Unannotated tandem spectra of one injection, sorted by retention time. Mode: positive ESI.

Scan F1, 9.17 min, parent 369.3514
mz         RA
---------------------
95.0839    0.839
113.0585   0.424
119.0871   0.670
123.1169   1.000
147.1201   0.559
149.1338   0.772
161.1281   0.627
175.1396   0.704
177.0886   0.517
191.1782   0.483
215.1769   0.644
233.2275   0.788
235.1290   0.517
245.2258   0.593
258.2371   0.551
261.2555   0.517
285.0128   0.534
293.2103   0.475
349.2767   0.466
353.2286   0.424
353.2570   0.475
355.0661   0.509

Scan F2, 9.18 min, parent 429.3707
mz         RA
---------------------
95.0870    0.321
97.0999    0.151
109.0529   0.182
123.0951   0.158
124.0878   0.127
125.0897   0.134
135.0777   0.158
147.0650   0.146
151.1540   0.134
163.1136   0.294
163.1440   0.132
165.0923   0.861
165.1350   0.141
175.1480   0.129
221.1496   0.191
262.1510   0.129
265.0141   0.144
299.1514   0.163
359.0259   0.124
427.2999   0.342
427.3936   0.407
429.3765   1.000

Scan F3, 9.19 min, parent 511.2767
mz         RA
---------------------
124.0784   0.257
133.0891   0.220
137.1283   0.213
142.9356   1.000
144.9309   0.180
160.0925   0.243
162.1262   0.250
166.0875   0.257
195.1346   0.220
223.1725   0.220
238.2541   0.300
255.2355   0.247
267.2402   0.230
269.0143   0.257
273.2083   0.177
321.2400   0.243
337.8048   0.200
377.3350   0.203
435.3845   0.197
492.4687   0.573
508.1219   0.177
509.2307   0.183

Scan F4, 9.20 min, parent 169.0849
mz         RA
---------------------
112.0741   0.186
169.0843   1.000

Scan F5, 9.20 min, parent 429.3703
mz         RA
---------------------
95.0831    0.211
124.0828   0.124
138.1311   0.164
139.0842   0.158
165.0903   0.217
166.0913   0.167
173.0907   0.266
179.1069   0.214
196.1800   0.152
204.1072   0.180
211.2050   0.198
214.1086   0.133
215.1315   0.133
253.1772   0.183
276.1898   0.130
308.3405   0.170
360.2553   0.158
409.3877   0.173
411.3885   0.155
427.2894   0.291
427.3908   0.195
429.3651   1.000

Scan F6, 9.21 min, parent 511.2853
mz         RA
---------------------
95.0855    0.293
96.0889    0.181
109.1043   0.160
124.0889   0.122
133.0891   0.117
142.9369   1.000
144.9332   0.135
165.1271   0.191
181.1997   0.142
219.8798   0.135
236.1768   0.168
256.2683   0.183
264.2622   0.125
271.1582   0.145
273.2452   0.102
338.0227   0.173
424.2079   0.104
471.7945   0.135
490.4653   0.107
492.4846   0.445
509.4243   0.145
511.2910   0.318

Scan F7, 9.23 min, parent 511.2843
mz         RA
---------------------
110.1036   0.178
113.1315   0.282
142.9364   1.000
149.1000   0.279
151.0974   0.206
166.0962   0.216
181.0790   0.167
207.1414   0.167
266.0591   0.213
267.2842   0.199
281.2098   0.209
282.2365   0.185
282.2998   0.244
303.2709   0.185
323.2946   0.192
381.7995   0.230
408.8012   0.181
490.4865   0.206
491.4478   0.167
492.4718   0.376
495.3742   0.209
509.4110   0.254

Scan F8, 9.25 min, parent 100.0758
mz         RA
---------------------
100.0567   0.205
100.0751   1.000
100.1159   0.699

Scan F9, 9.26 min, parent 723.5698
mz         RA
---------------------
87.0436    0.104
117.0942   0.116
124.0847   0.062
131.0311   0.061
155.1081   0.066
182.9067   0.059
199.1645   0.130
213.1832   0.156
225.1454   0.063
227.1189   0.061
227.1883   0.064
233.1763   0.207
281.2382   0.087
347.2574   0.065
383.1368   0.086
407.2979   0.088
551.3204   0.081
607.3925   0.143
608.4122   0.081
663.4527   0.312
664.4572   0.143
723.5688   1.000

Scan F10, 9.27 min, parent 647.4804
mz         RA
---------------------
99.0815    0.105
101.0941   0.088
115.0753   0.227
115.1113   0.565
116.1124   0.045
117.0905   1.000
135.1004   0.038
173.1530   0.954
174.1571   0.149
175.1319   0.701
176.1362   0.087
231.1555   0.064
231.1942   0.191
233.1746   0.433
234.1839   0.056
281.2459   0.031
291.2138   0.234
309.2234   0.035
349.2563   0.115
350.2584   0.061
407.2999   0.091
523.3828   0.032

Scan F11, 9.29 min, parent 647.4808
mz         RA
---------------------
115.0753   0.165
115.1117   0.716
116.1141   0.062
117.0899   0.833
118.0926   0.124
157.1211   0.078
159.1341   0.055
173.1160   0.038
173.1525   1.000
174.1568   0.102
175.1319   0.862
176.1355   0.149
231.1936   0.113
233.1736   0.653
234.1785   0.125
249.2071   0.042
254.9572   0.058
289.2357   0.045
291.2128   0.227
349.2549   0.127
407.3093   0.060
483.3409   0.037

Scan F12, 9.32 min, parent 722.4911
mz         RA
---------------------
108.0869   0.044
117.0896   0.056
281.2517   0.149
295.2761   0.084
327.0763   0.159
349.2637   0.047
363.1718   0.055
383.1404   0.327
384.1493   0.099
439.2046   0.481
440.2010   0.106
495.2679   0.609
496.2731   0.092
551.3290   0.441
552.3256   0.294
607.3926   0.356
608.3963   0.177
609.3891   0.062
663.4567   1.000
664.4583   0.347
665.4547   0.124
720.5544   0.049

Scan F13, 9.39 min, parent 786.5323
mz         RA
---------------------
95.0842    0.086
117.0891   0.100
123.0956   0.192
124.0862   1.000
178.1217   0.120
251.0482   0.078
281.2463   0.127
327.0717   0.189
383.1408   0.202
407.3008   0.082
439.1877   0.092
495.2632   0.395
496.2572   0.122
507.2732   0.092
551.3271   0.322
552.3362   0.157
607.3787   0.174
607.4120   0.086
663.3665   0.081
663.4583   0.410
664.4543   0.325
783.6148   0.132

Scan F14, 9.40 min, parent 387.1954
mz         RA
---------------------
97.0649    0.118
110.0769   0.168
169.0827   0.066
176.1024   0.107
195.1091   0.122
197.1125   0.082
225.0338   0.075
243.1856   0.075
255.1176   0.107
296.3183   0.145
308.0340   0.136
325.0608   0.107
341.2056   0.147
370.2362   0.156
385.1807   0.111
385.2492   0.211
385.2790   0.179
387.1947   1.000

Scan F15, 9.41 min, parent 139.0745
mz         RA
---------------------
98.0992    0.246
139.0747   1.000

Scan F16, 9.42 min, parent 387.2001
mz         RA
---------------------
111.0441   0.199
113.0638   0.153
123.0823   0.111
125.0628   0.149
137.1018   0.167
195.0578   0.120
225.0343   0.248
231.0878   0.176
237.1041   0.106
254.2014   0.144
268.1782   0.111
309.1714   0.158
312.1910   0.108
315.6609   0.099
317.2427   0.176
323.9553   0.095
331.1562   0.038
341.1971   0.126
359.0758   0.081
385.3447   0.264
387.1946   1.000

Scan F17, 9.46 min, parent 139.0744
mz         RA
---------------------
93.0652    0.167
139.0750   1.000

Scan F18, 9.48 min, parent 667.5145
mz         RA
---------------------
89.0582    0.066
111.1172   0.076
142.1640   0.080
227.1408   0.080
279.1928   0.118
307.2102   0.078
315.2319   0.076
355.0565   0.090
355.1814   0.079
356.0504   0.066
369.1924   0.087
378.2893   0.068
379.1372   0.089
393.3791   0.091
429.0915   0.086
440.2074   0.087
496.2593   0.073
607.3877   0.091
608.4130   0.069
664.5195   0.093
665.4991   0.118
667.5122   1.000

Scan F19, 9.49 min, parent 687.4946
mz         RA
---------------------
81.0315    0.090
99.0820    0.066
101.0972   0.152
115.0771   0.068
115.1118   0.632
117.0904   0.530
173.1541   1.000
174.1569   0.128
175.1325   0.418
214.1537   0.111
231.1967   0.373
233.1748   0.329
243.1761   0.072
249.2062   0.098
272.1992   0.059
289.2363   0.062
291.2196   0.134
349.2569   0.081
350.2596   0.054
371.2327   0.057
445.3138   0.068
465.3372   0.068

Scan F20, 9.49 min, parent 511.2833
mz         RA
---------------------
97.0633    0.056
124.0876   0.052
142.9378   1.000
143.1437   0.222
209.1189   0.102
228.2051   0.198
229.2071   0.100
244.2260   0.080
271.2204   0.072
311.1702   0.056
338.3019   0.092
343.1406   0.074
449.0572   0.090
451.1108   0.138
453.2799   0.092
453.3679   0.056
459.4648   0.056
485.8218   0.088
491.3082   0.126
509.4541   0.078
509.4913   0.138
511.2873   0.242

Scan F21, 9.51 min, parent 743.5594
mz         RA
---------------------
99.0825    0.075
115.1171   0.085
117.0956   0.095
132.1091   0.085
158.1224   0.075
161.1189   0.100
169.0978   0.063
173.1177   0.068
175.1440   0.086
231.1942   0.111
238.9639   0.062
262.1723   0.077
267.0076   0.060
291.2231   0.075
299.0602   0.091
341.2072   0.078
349.2664   0.079
407.3114   0.097
429.0866   0.102
739.6254   0.061
741.5927   0.165
743.5663   1.000

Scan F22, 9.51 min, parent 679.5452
mz         RA
---------------------
115.0769   0.123
115.1116   0.484
117.0922   1.000
143.1771   0.063
159.1361   0.062
173.1531   0.770
174.1575   0.224
175.1324   0.854
176.1192   0.062
231.1501   0.078
231.1957   0.224
233.1753   0.461
235.1944   0.070
291.2162   0.131
348.2854   0.070
367.2780   0.063
369.2760   0.063
407.3044   0.092
465.3506   0.072
597.9412   0.094
661.4369   0.071
677.4136   0.085

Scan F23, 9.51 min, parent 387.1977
mz         RA
---------------------
97.0679    0.122
101.0574   0.150
111.0842   0.125
123.0831   0.214
124.0850   0.232
125.0581   0.202
157.0845   0.150
167.0538   0.194
169.0833   0.152
179.1064   0.125
188.1309   0.110
209.0043   0.132
247.2360   0.122
263.1292   0.120
270.1371   0.107
339.3300   0.122
339.3667   0.087
341.1896   0.147
351.2106   0.095
367.2446   0.087
385.2542   0.090
387.1930   1.000

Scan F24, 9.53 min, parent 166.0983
mz         RA
---------------------
165.1194   0.520
166.0940   1.000

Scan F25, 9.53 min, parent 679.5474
mz         RA
---------------------
97.0691    0.116
101.0953   0.247
115.1108   0.376
116.1133   0.134
117.0901   0.973
118.1175   0.109
155.1092   0.110
173.1507   1.000
175.1326   0.951
176.1343   0.159
177.1463   0.120
215.1625   0.114
227.1995   0.735
231.1980   0.171
233.1716   0.443
234.1755   0.112
289.2067   0.111
291.2164   0.287
349.2704   0.134
677.3988   0.303
677.4564   0.110
679.5458   0.924

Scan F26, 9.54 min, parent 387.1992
mz         RA
---------------------
99.0431    0.120
115.0714   0.141
137.0533   0.115
138.0654   0.141
174.1134   0.148
175.0985   0.083
175.9995   0.159
177.1335   0.109
187.1333   0.177
191.1727   0.091
223.0647   0.096
225.1169   0.141
231.1704   0.159
293.1721   0.091
311.2141   0.115
351.2664   0.146
362.0803   0.120
371.2071   0.120
385.1802   0.133
385.2551   0.302
385.2905   0.086
387.2018   1.000

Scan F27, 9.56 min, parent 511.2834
mz         RA
---------------------
99.0444    0.203
99.0756    0.262
133.0874   0.266
142.9394   1.000
177.0594   0.184
229.0879   0.188
251.1914   0.195
263.2344   0.195
271.1896   0.199
274.8089   0.191
280.8756   0.215
284.2952   0.203
286.2567   0.191
298.8776   0.219
299.3271   0.203
355.1348   0.234
359.0170   0.293
397.2128   0.207
495.4919   0.184
509.2343   0.223
509.4174   0.188
511.2783   0.258

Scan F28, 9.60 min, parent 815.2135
mz         RA
---------------------
117.0889   0.076
147.0614   0.092
221.0850   0.079
225.0427   0.119
239.0897   0.260
266.9968   0.081
281.0479   0.143
283.0248   0.105
285.0068   0.205
299.0604   0.785
326.9657   0.081
341.0172   0.095
355.0684   1.000
356.0705   0.388
357.0679   0.198
373.0804   0.154
374.0812   0.097
417.0434   0.102
429.0882   0.151
503.1031   0.146
504.0981   0.123
813.5908   0.085

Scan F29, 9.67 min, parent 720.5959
mz         RA
---------------------
107.0873   0.124
115.1103   0.270
117.0903   0.222
155.1068   0.104
173.1526   0.109
175.1277   0.118
177.1242   0.088
186.1415   0.097
231.1933   0.089
233.1765   0.146
234.1740   0.105
253.2163   1.000
254.2148   0.161
267.2259   0.125
272.2049   0.112
281.2437   0.138
283.2618   0.148
297.2926   0.107
383.1421   0.099
495.2558   0.160
663.4263   0.084
720.5983   0.615

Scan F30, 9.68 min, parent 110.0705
mz         RA
---------------------
108.7450   0.087
109.0750   1.000
109.1023   0.441
110.0709   0.952

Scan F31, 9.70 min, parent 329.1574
mz         RA
---------------------
97.0666    0.175
98.9780    0.150
167.1082   0.142
191.1446   0.105
197.0831   0.122
211.1711   0.047
244.1185   0.117
271.1627   0.130
275.3072   0.045
292.2101   0.105
294.2098   0.080
312.1114   0.097
329.1599   1.000

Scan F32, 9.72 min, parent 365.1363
mz         RA
---------------------
95.0837    1.000
116.1057   0.200
155.0683   0.644
195.1049   0.555
197.0533   0.478
251.0450   0.800
254.2576   0.367
268.1558   0.378
279.1046   0.411
329.1478   0.489
331.1760   0.444
363.1137   0.522
363.1430   0.589
363.1840   0.667

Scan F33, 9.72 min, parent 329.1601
mz         RA
---------------------
123.0419   0.155
135.0732   0.031
137.0549   0.099
138.0578   0.147
171.0118   0.138
177.0887   0.186
181.0880   0.133
187.1200   0.155
213.1096   0.101
217.0837   0.133
235.1290   0.114
264.2391   0.109
281.9033   0.097
295.1523   0.164
309.2479   0.157
327.1573   0.198
327.2543   0.222
329.1574   1.000

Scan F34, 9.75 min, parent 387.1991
mz         RA
---------------------
81.0297    0.251
97.0642    0.177
137.0586   0.174
151.1528   0.269
161.0928   0.229
167.0659   0.113
180.1063   0.187
183.0663   0.232
196.1637   0.138
213.1066   0.272
223.0646   0.183
227.0558   0.141
229.1102   0.174
275.2034   0.177
309.1674   0.122
341.1960   0.193
350.2483   0.239
385.1854   0.367
385.2231   0.196
385.2566   0.639
385.3114   0.214
387.1960   1.000

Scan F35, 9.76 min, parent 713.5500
mz         RA
---------------------
99.0423    0.106
101.0969   0.106
115.1097   0.350
117.0893   0.505
139.0653   0.076
173.1072   0.080
173.1241   0.109
173.1528   1.000
174.1552   0.211
175.1338   0.429
219.0829   0.090
231.1949   0.337
233.1766   0.198
251.1950   0.106
291.2165   0.107
298.7472   0.070
330.1583   0.078
335.1449   0.107
429.2886   0.101
472.3239   0.080
711.5675   0.146
713.5513   0.919

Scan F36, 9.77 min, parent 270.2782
mz         RA
---------------------
91.0563    0.891
123.0809   0.638
142.8237   0.217
195.1347   0.554
205.1612   0.590
211.0837   0.482
225.1114   0.783
233.2387   0.626
235.2022   0.662
252.1754   0.590
253.1260   1.000
253.2168   0.566

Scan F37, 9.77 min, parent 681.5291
mz         RA
---------------------
137.0944   0.093
169.1165   0.129
209.0853   0.110
223.0609   0.110
225.1129   0.113
243.9460   0.130
248.2404   0.121
249.1077   0.108
255.1240   0.134
262.2642   0.144
282.2628   0.132
291.2099   0.091
327.1677   0.198
349.2549   0.098
365.1264   0.202
397.1637   0.100
411.1548   0.102
597.9473   0.136
677.4145   0.102
679.4691   0.308
679.5450   0.113
681.5215   1.000

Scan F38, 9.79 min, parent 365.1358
mz         RA
---------------------
81.0674    0.085
87.0419    0.116
95.0848    0.153
99.0974    0.051
127.0793   0.150
171.0972   0.078
193.0905   0.104
195.1187   0.059
197.0763   0.121
209.1625   0.095
227.0800   0.080
251.1642   0.125
251.9632   0.038
263.1251   0.117
264.0916   0.080
305.2668   0.085
329.2025   0.061
363.1882   0.102
365.1389   1.000

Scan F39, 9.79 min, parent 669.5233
mz         RA
---------------------
141.1646   0.023
153.0867   0.021
173.1452   0.023
191.0683   0.025
241.2083   0.026
281.2515   0.024
291.2140   0.027
299.0547   0.026
303.1693   0.030
314.1675   0.022
327.1385   0.023
365.1357   0.026
379.1812   0.022
381.1864   0.021
401.9888   0.022
408.2139   0.025
563.0801   0.023
575.5325   0.022
625.0339   0.023
665.5428   0.031
667.5435   0.184
669.5296   1.000

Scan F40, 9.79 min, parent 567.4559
mz         RA
---------------------
111.0651   0.088
131.0689   0.091
158.1211   0.084
164.9167   0.105
178.1335   0.082
251.1166   0.073
261.2524   0.093
271.0874   0.087
281.2933   0.190
282.2781   0.679
283.2829   0.265
295.1544   0.092
299.3049   0.312
309.3235   0.088
310.3116   0.848
311.3154   0.198
411.1874   0.068
506.3148   0.068
550.5254   0.091
565.2853   0.068
565.5683   1.000
567.4543   0.722

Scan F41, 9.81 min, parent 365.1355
mz         RA
---------------------
87.0414    0.103
123.0773   0.060
205.1138   0.034
207.0976   0.061
211.0939   0.062
219.1081   0.052
223.1025   0.051
229.0453   0.065
233.1488   0.093
237.1016   0.045
243.1070   0.139
257.2257   0.064
277.1471   0.061
303.1582   0.068
307.1564   0.060
310.1933   0.083
345.1772   0.043
347.1833   0.071
348.1986   0.053
363.1985   0.042
363.2585   0.080
365.1403   1.000

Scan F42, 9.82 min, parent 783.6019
mz         RA
---------------------
99.0791    0.061
115.0751   0.055
117.0957   0.075
135.1016   0.031
157.1188   0.047
159.1364   0.035
176.1385   0.038
221.1330   0.031
228.2038   0.044
267.1805   0.031
279.1228   0.041
291.2111   0.031
297.2899   0.032
298.1266   0.032
342.2029   0.041
359.1646   0.041
379.1736   0.044
427.2003   0.040
480.2971   0.058
779.6406   0.030
781.6187   0.477
783.5958   1.000

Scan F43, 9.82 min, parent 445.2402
mz         RA
---------------------
115.0755   0.098
172.0673   0.166
205.1142   0.085
241.0345   0.119
271.1503   0.190
274.1798   0.069
341.1880   0.159
347.1782   0.128
360.0249   0.154
361.0236   0.038
377.3999   0.025
399.2404   0.188
427.1793   0.065
439.7044   0.094
440.8207   0.056
443.2369   0.063
443.2622   0.089
445.2344   1.000

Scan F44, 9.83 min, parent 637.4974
mz         RA
---------------------
87.0464    0.033
175.1293   0.053
194.9366   0.030
197.1628   0.043
221.1120   0.024
239.1624   0.029
247.1612   0.024
251.0902   0.034
251.1621   0.024
279.1246   0.032
283.2617   0.035
307.1462   0.034
313.2347   0.038
323.2177   0.024
325.1535   0.030
353.1984   0.031
365.1313   0.048
375.1278   0.024
383.2879   0.045
437.7306   0.035
635.5297   0.038
637.4968   1.000

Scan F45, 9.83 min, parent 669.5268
mz         RA
---------------------
101.0591   0.093
125.0707   0.108
173.1107   0.073
181.0894   0.090
237.2006   0.073
258.1570   0.074
281.2707   0.082
303.2255   0.077
307.1556   0.135
329.1605   0.083
365.1463   0.105
366.1706   0.110
385.2102   0.086
433.2413   0.086
441.3335   0.074
455.3566   0.122
467.2413   0.092
627.0403   0.080
666.3948   0.076
666.6200   0.080
666.9885   0.073
667.5529   1.000

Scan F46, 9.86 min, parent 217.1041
mz         RA
---------------------
93.0402    0.174
178.1227   0.281
188.0845   0.130
211.0894   0.071
217.1075   1.000

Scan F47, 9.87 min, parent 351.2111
mz         RA
---------------------
95.0891    0.055
109.0624   0.112
123.0383   0.155
124.0845   0.138
166.0966   0.152
167.1036   0.198
198.1546   0.052
207.0978   0.167
221.1168   0.129
247.2437   0.198
291.1516   0.253
293.1720   0.167
324.1658   0.164
335.1800   0.155
349.1800   0.270
349.2078   0.227
351.2126   1.000

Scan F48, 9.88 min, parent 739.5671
mz         RA
---------------------
99.0458    0.030
113.0630   0.031
115.1105   0.036
135.0743   0.026
169.1316   0.025
175.1327   0.024
181.0861   0.035
242.1849   0.032
267.2265   0.035
295.2700   0.035
337.0922   0.026
355.0629   0.024
389.2837   0.024
398.2915   0.027
421.2381   0.029
571.1715   0.025
735.5623   0.029
736.4592   0.024
737.4429   0.032
737.4913   0.032
737.5925   0.467
739.5685   1.000

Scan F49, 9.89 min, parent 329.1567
mz         RA
---------------------
139.0737   0.082
162.9986   0.073
163.0800   0.070
221.1549   0.072
225.1066   0.062
237.1453   0.087
250.9977   0.096
253.1481   0.070
254.1130   0.058
256.1194   0.086
293.2048   0.081
307.2256   0.110
327.1439   0.037
327.1714   0.081
327.2140   0.020
329.1541   1.000

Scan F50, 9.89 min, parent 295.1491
mz         RA
---------------------
101.0580   0.139
125.0914   0.100
141.0927   0.069
165.0886   0.104
171.1067   0.094
177.0897   0.114
177.1634   0.116
199.1273   0.092
209.1219   0.120
211.1722   0.045
235.1280   0.075
237.1067   0.069
238.1143   0.191
250.1494   0.081
254.1390   0.024
267.2341   0.055
293.1267   0.081
295.1489   1.000

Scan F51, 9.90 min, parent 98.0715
mz         RA
---------------------
98.0702    1.000

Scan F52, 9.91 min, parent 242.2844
mz         RA
---------------------
241.1100   0.140
241.1440   0.064
241.2040   0.060
242.2069   0.158
242.2830   1.000

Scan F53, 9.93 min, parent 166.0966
mz         RA
---------------------
107.0450   0.089
124.0878   0.193
148.0872   0.116
149.0719   0.024
166.1000   1.000

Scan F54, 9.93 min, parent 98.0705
mz         RA
---------------------
80.9344    0.187
98.0718    1.000

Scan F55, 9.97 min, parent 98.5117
mz         RA
---------------------
77.9970    0.142
83.9976    0.070
86.0062    0.045
87.0036    1.000
88.0027    0.097
89.0097    0.055
89.9393    0.047
90.9454    0.146
96.0112    0.170
97.0115    0.123

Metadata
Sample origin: Homo sapiens
MS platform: maXis
Preparation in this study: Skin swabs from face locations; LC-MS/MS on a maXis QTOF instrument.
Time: end of washout, week 4
Treatment: no cleanser (washout, water only)
Material: facial skin swab
Project: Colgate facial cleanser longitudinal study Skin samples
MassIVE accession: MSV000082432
